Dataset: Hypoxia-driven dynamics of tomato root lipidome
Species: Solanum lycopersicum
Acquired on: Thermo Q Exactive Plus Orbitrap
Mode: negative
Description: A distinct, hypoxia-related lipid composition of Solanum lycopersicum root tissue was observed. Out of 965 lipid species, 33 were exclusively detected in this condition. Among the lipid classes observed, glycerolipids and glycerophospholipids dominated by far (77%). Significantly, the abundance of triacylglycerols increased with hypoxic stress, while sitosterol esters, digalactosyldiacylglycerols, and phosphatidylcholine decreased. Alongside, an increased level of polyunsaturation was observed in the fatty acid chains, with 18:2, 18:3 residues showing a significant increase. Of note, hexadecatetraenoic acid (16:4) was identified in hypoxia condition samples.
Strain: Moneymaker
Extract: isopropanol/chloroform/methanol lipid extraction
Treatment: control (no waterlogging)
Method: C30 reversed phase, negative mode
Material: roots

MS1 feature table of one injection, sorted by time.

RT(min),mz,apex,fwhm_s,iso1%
11.55,739.4563,1.4e5,15,30
11.55,336.8558,1.1e5,18,-
11.55,141.0182,7.9e4,25,-
11.55,144.9163,6.7e4,22,-
11.55,112.9896,6.4e4,34,-
11.55,407.1690,6.2e4,14,-
11.58,259.9007,3.4e5,11,8
11.58,782.4985,2.1e5,10,52
11.58,226.9782,1.9e5,10,-
11.58,201.8585,1.7e5,11,-
11.58,256.9064,1.6e5,11,-
11.58,112.9808,1.5e5,8,-
11.58,112.9444,1.4e5,13,-
11.58,342.8551,1.2e5,11,-
11.58,341.8575,1.2e5,14,-
11.58,655.4347,9.9e4,17,33
11.58,334.8549,9.4e4,10,-
11.58,274.8959,8.8e4,11,-
11.58,180.9726,8.6e4,11,-
11.58,260.8991,8.0e4,14,-
11.58,198.8637,7.9e4,16,-
11.58,335.8566,7.4e4,10,-
11.58,257.9083,5.9e4,20,-
11.58,242.9057,5.8e4,10,-
11.58,159.9817,5.8e4,12,-
11.60,118.9229,6.3e5,22,-
11.60,199.8504,2.8e5,11,-
11.60,113.0231,2.2e5,25,-
11.60,303.8987,2.1e5,13,24
11.60,112.9801,1.7e5,38,-
11.60,115.9152,1.6e5,21,-
11.60,213.9102,1.5e5,19,16
11.60,765.4728,1.5e5,8,68
11.60,710.4768,1.1e5,19,-
11.60,160.9345,8.7e4,18,-
11.60,333.8561,7.1e4,16,-
11.60,330.8573,5.9e4,18,-
11.63,812.5455,2.4e5,18,63
11.63,101.9400,1.1e5,34,-
11.63,127.0388,7.8e4,14,-
11.63,200.8508,7.8e4,14,-
11.63,417.8760,6.4e4,16,-
11.66,819.5010,3.8e5,8,51
11.66,643.1788,2.9e5,18,56
11.66,112.9455,1.6e5,37,-
11.66,765.5161,1.4e5,11,53
11.66,210.9160,8.2e4,14,-
11.66,600.4671,6.7e4,11,46
11.69,371.2240,9.2e4,54,-
11.71,115.8798,9.0e4,18,-
11.71,158.9109,8.6e4,21,-
11.71,176.9124,7.4e4,19,-
11.71,700.4837,6.2e4,14,-
11.74,134.8934,4.7e5,19,-
11.74,146.9223,3.3e5,18,-
11.74,369.3376,3.1e5,13,26
11.74,886.4234,7.6e4,16,-
11.76,340.2364,3.0e5,37,-
11.76,791.5317,2.3e5,8,60
11.79,836.4178,7.9e4,18,71
11.82,698.4773,5.2e5,18,44
11.82,885.4224,1.2e5,16,-
11.82,736.4241,9.6e4,13,-
11.85,884.4233,6.3e4,14,-
11.90,769.5032,4.3e5,10,51
11.90,146.9224,3.1e5,60,-
11.90,731.4877,2.3e5,22,33
11.90,384.2629,1.0e5,37,-
11.90,728.4880,8.2e4,14,42
11.90,479.3744,7.7e4,10,-
11.93,774.5295,5.1e5,16,64
11.93,829.5135,1.4e5,13,47
11.93,843.4121,9.1e4,11,-
11.95,117.9178,6.2e5,15,-
11.95,740.4872,5.2e5,11,49
11.95,866.4281,9.0e4,10,54
11.95,116.9232,8.6e4,51,-
11.98,160.9783,3.2e5,37,-
11.98,158.9800,1.8e5,29,-
11.98,115.9228,1.4e5,42,-
11.98,116.8865,8.7e4,30,-
12.01,158.9093,1.7e5,14,-
12.01,115.8788,1.5e5,14,-
12.01,137.0233,1.4e5,51,-
12.01,159.0379,1.3e5,14,-
12.01,135.8937,1.0e5,40,-
12.01,762.5557,7.7e4,18,-
12.01,115.9405,7.4e4,59,-
12.01,598.1916,6.8e4,14,-
12.03,780.5191,5.1e5,10,47
12.03,158.9813,1.9e5,56,-
12.03,115.9236,1.7e5,59,-
12.03,754.5033,1.4e5,14,39
12.03,483.1960,1.3e5,22,-
12.03,158.9654,7.7e4,22,-
12.06,383.2594,3.0e5,40,-
12.06,144.8654,7.2e4,40,-
12.06,193.9312,5.7e4,16,-
12.09,159.0402,1.6e5,26,-
12.09,848.4396,7.4e4,16,-
